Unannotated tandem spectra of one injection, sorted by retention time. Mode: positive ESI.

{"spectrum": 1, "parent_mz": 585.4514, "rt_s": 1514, "mz": [257.149, 258.157, 351.290, 352.292, 353.298, 585.446], "intensity": [17, 9, 63, 22, 3, 100]}

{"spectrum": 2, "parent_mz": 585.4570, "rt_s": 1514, "mz": [163.127, 257.149, 258.159, 351.287, 352.286, 529.180, 585.453], "intensity": [4, 21, 4, 58, 24, 3, 100]}

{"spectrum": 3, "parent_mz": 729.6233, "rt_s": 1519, "mz": [291.266, 292.277, 293.286, 309.278, 365.302, 366.311, 366.382, 367.320, 368.317, 369.318, 383.312, 383.412, 384.323, 384.377, 385.333, 386.335, 401.330, 427.341, 501.579, 657.573, 658.582, 658.715, 659.582, 675.585, 675.687, 676.586, 676.658, 700.515], "intensity": [17, 5, 11, 9, 67, 19, 11, 100, 18, 6, 40, 6, 9, 6, 29, 10, 4, 5, 5, 71, 39, 6, 6, 16, 5, 8, 5, 5]}

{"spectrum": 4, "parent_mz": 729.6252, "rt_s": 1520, "mz": [200.097, 225.188, 237.212, 273.254, 274.253, 291.273, 309.278, 311.297, 365.304, 366.304, 367.321, 368.322, 383.315, 384.321, 384.375, 385.330, 386.332, 402.353, 427.342, 657.580, 658.585, 659.580, 675.578, 676.583, 676.703, 677.597, 693.622, 694.594], "intensity": [3, 3, 3, 5, 3, 16, 9, 7, 67, 24, 100, 18, 25, 9, 4, 31, 12, 4, 4, 57, 27, 9, 14, 16, 4, 4, 5, 4]}

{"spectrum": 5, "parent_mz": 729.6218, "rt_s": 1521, "mz": [273.264, 291.277, 292.269, 293.292, 309.284, 311.295, 365.306, 366.308, 367.322, 367.435, 368.329, 369.323, 383.316, 384.320, 384.412, 385.332, 386.330, 387.329, 401.322, 409.326, 657.575, 658.584, 659.598, 675.587, 676.597, 676.687, 693.572, 693.624], "intensity": [4, 16, 6, 10, 14, 4, 74, 13, 100, 6, 19, 5, 33, 14, 5, 34, 12, 4, 6, 4, 52, 29, 11, 14, 13, 4, 4, 6]}

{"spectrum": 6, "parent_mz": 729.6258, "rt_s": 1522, "mz": [85.099, 103.036, 147.147, 175.154, 273.256, 291.275, 309.280, 310.281, 311.293, 365.306, 365.442, 366.305, 367.319, 368.326, 383.321, 384.313, 385.326, 386.327, 401.320, 402.346, 409.324, 427.345, 657.580, 657.765, 658.579, 659.571, 675.587, 676.604], "intensity": [4, 5, 4, 4, 7, 12, 12, 4, 8, 100, 5, 17, 97, 24, 32, 15, 40, 12, 6, 4, 5, 6, 54, 6, 40, 10, 20, 8]}

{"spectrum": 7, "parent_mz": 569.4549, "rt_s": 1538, "mz": [351.283, 352.288, 569.451], "intensity": [46, 12, 100]}

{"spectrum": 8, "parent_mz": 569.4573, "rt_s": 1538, "mz": [95.081, 225.043, 349.271, 351.289, 351.373, 352.290, 567.446], "intensity": [11, 9, 9, 100, 12, 37, 13]}

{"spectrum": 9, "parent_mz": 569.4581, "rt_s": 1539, "mz": [89.062, 241.152, 349.267, 351.289, 352.279, 567.458], "intensity": [9, 7, 10, 100, 12, 10]}

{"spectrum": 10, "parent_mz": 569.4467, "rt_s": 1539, "mz": [241.216, 350.285, 350.866, 351.286, 352.294, 547.058, 567.453, 569.452], "intensity": [4, 6, 4, 43, 10, 3, 9, 100]}

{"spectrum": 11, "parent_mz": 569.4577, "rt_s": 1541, "mz": [349.265, 350.263, 350.394, 351.287, 352.289, 352.343, 567.448, 569.454], "intensity": [12, 6, 6, 40, 13, 9, 24, 100]}

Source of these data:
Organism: Myoporum bateae
Instrument: micrOTOF-Q II
Study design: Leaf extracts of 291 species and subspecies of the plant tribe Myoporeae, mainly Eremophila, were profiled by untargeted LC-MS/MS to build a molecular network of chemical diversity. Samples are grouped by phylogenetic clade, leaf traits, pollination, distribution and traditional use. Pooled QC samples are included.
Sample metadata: phylogenetic clade: ag; setting: southeastern temperate; material: leaf extract
Study: Plant tribe Myoporeae: 291 species and subspecies
Keywords: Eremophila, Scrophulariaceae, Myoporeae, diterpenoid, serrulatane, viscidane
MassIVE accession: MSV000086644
